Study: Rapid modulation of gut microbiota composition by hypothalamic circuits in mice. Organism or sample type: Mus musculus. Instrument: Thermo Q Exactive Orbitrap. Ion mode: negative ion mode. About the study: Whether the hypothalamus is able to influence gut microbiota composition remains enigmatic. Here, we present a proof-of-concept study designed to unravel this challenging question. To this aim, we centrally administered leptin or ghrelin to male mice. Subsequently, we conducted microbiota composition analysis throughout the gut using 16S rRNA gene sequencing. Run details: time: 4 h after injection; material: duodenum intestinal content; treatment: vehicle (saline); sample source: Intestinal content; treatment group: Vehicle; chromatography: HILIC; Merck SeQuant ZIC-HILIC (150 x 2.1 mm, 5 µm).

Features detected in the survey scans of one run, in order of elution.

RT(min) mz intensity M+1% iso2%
4.55 220.9767 9.4e4 - -
4.55 771.5210 8.5e4 63 -
4.55 282.0664 7.8e4 - -
4.55 439.1616 7.6e4 - -
4.55 371.1940 7.3e4 - -
4.55 351.1159 6.7e4 - -
4.55 422.1530 5.5e4 - -
4.55 172.0989 5.0e4 - -
4.55 395.1337 4.8e4 - -
4.55 184.9853 2.3e4 - -
4.61 745.5037 7.3e5 52 -
4.61 135.0384 2.8e5 - -
4.61 288.1199 2.5e5 - -
4.61 180.9822 2.5e5 - -
4.61 337.0389 1.7e5 - -
4.61 183.0052 1.2e5 - -
4.61 226.0360 8.0e4 - -
4.61 563.1776 6.1e4 - -
4.61 241.0470 5.6e4 - -
4.61 385.2095 4.7e4 - -
4.61 143.0361 4.7e4 - -
4.61 162.8950 4.6e4 - -
4.61 156.0052 4.4e4 - -
4.61 234.0080 3.1e4 - -
4.61 350.1283 2.8e4 - -
4.61 375.2751 2.2e4 - -
4.61 113.0193 2.1e4 - -
4.66 131.0362 6.2e5 - -
4.66 119.0362 6.2e5 - -
4.66 71.0139 2.8e5 - -
4.66 263.0382 2.3e5 - -
4.66 150.0363 2.2e5 - -
4.66 296.0810 1.6e5 - -
4.66 84.9912 1.4e5 - -
4.66 278.9859 8.5e4 - -
4.66 761.5369 6.5e4 - -
4.66 290.0814 5.1e4 - -
4.66 160.8980 3.3e4 - -
4.66 115.0413 2.7e4 - -
4.66 106.0422 2.7e4 - -
